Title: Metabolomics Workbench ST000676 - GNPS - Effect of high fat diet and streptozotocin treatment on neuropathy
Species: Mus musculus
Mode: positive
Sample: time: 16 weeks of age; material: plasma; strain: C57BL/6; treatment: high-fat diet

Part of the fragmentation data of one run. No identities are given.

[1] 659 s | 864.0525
strong (>30%): 563.5393 564.5433
medium (5-30%): 590.5613 603.5355 604.5381 846.7965
weak (<5%): 566.5564 578.5262 589.5612 592.5771

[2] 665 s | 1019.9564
strong (>30%): 369.3520 937.8190 1019.9498
weak (<5%): 737.6996

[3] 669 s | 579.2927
strong (>30%): 301.1410
medium (5-30%): 579.2903

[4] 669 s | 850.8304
strong (>30%): 551.5370 563.5358 565.5538 577.5405 591.5666 815.6652
medium (5-30%): 549.5242 579.5689 591.5339 799.6324 833.7941
weak (<5%): 295.0632 537.5219 547.3430 591.6031 593.5821 605.5896 833.6564

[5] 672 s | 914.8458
strong (>30%): 914.8400
medium (5-30%): 565.5524 593.5869 613.5451 615.5822 617.5871 619.6014 897.8238
weak (<5%): 587.5340 591.5728 599.5024 601.5049 611.8806 615.5533 627.5350 629.5470 641.5766 911.9374

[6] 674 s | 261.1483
strong (>30%): 98.9759 142.0339 226.1521
medium (5-30%): 93.0713 96.9194 97.9881 99.9816 100.9801 141.0047 201.0638 202.9755 220.0188

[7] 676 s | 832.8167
strong (>30%): 535.5429 832.8133
medium (5-30%): 533.5285 559.5458 561.5612
weak (<5%): 245.2221 503.4936 531.5049 531.5356 563.5788 589.6059 649.5270 773.5045 815.7835 815.8546

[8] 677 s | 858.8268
strong (>30%): 561.5602 858.8275
medium (5-30%): 559.5443 563.5762 841.8032
weak (<5%): 529.5143 535.5464 557.5289 585.5643 587.5739 763.5094 793.5583 843.8048

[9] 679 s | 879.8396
strong (>30%): 879.8311
medium (5-30%): 578.5421 579.5696 580.5747 591.5719 592.5707 606.5745 862.8322
weak (<5%): 551.5379 552.5400 563.5356 564.5420 565.5576 566.5569 577.5215 605.5458 605.5822 620.5756

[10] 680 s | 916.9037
strong (>30%): 617.5877 619.6030
medium (5-30%): 589.5571 601.5188 615.5729 643.6028 899.8438
weak (<5%): 575.5050 591.5721 593.5873 603.5356 629.5524

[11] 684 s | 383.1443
strong (>30%): 301.1418
medium (5-30%): 383.1455

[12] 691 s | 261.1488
strong (>30%): 98.9754 99.9818 139.9987 156.9801 160.0043 201.0027 242.9819
medium (5-30%): 80.9500 99.9868 111.0935 141.0040 149.0208 156.9678 159.0355 160.0257 177.0028 195.0021 200.9696

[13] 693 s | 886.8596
strong (>30%): 589.5919 886.8553
medium (5-30%): 587.5746 869.8421
weak (<5%): 529.4978 559.5463 563.5885 585.5605 591.6022 613.5881 869.8699 871.7891

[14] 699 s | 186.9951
strong (>30%): 104.9918 186.9939
medium (5-30%): 88.0220 127.9569 145.0956 169.0906 169.9635
weak (<5%): 85.9448 88.1128 113.9493 113.9751 123.0816 123.0973 144.0823 145.9604 146.0218

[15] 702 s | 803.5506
strong (>30%): 413.2659 803.5437
medium (5-30%): 743.4615

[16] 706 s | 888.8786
strong (>30%): 589.5907 888.8748
medium (5-30%): 561.5594 587.5760 591.6063
weak (<5%): 563.5770 615.6060 617.6268 871.8486

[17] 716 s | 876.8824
strong (>30%): 575.5773 577.5193 577.5885
medium (5-30%): 549.5619 561.5550 589.5906 603.5347 603.6055 605.6213
weak (<5%): 519.5132 533.5337 547.5490 563.5742 575.5003 579.5329 602.5301 859.8433

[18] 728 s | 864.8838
strong (>30%): 563.5765 864.8751
medium (5-30%): 591.6075
weak (<5%): 535.5430

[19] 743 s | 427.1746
strong (>30%): 105.0287 149.0188 185.1165 262.9810 341.1343 344.9847 383.1805 427.1723
medium (5-30%): 62.9829 104.9924 128.9519 139.1111 203.1266 297.2443 301.1415 315.2556
weak (<5%): 121.1012 195.0027

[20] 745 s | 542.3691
strong (>30%): 507.3371 542.3734
medium (5-30%): 196.9774 222.9903 225.0064 235.0258 253.0385 262.9815 302.1457 477.2881 495.3078 525.3427
weak (<5%): 206.9968 237.0410 241.0018 263.9875 438.8694 524.4916
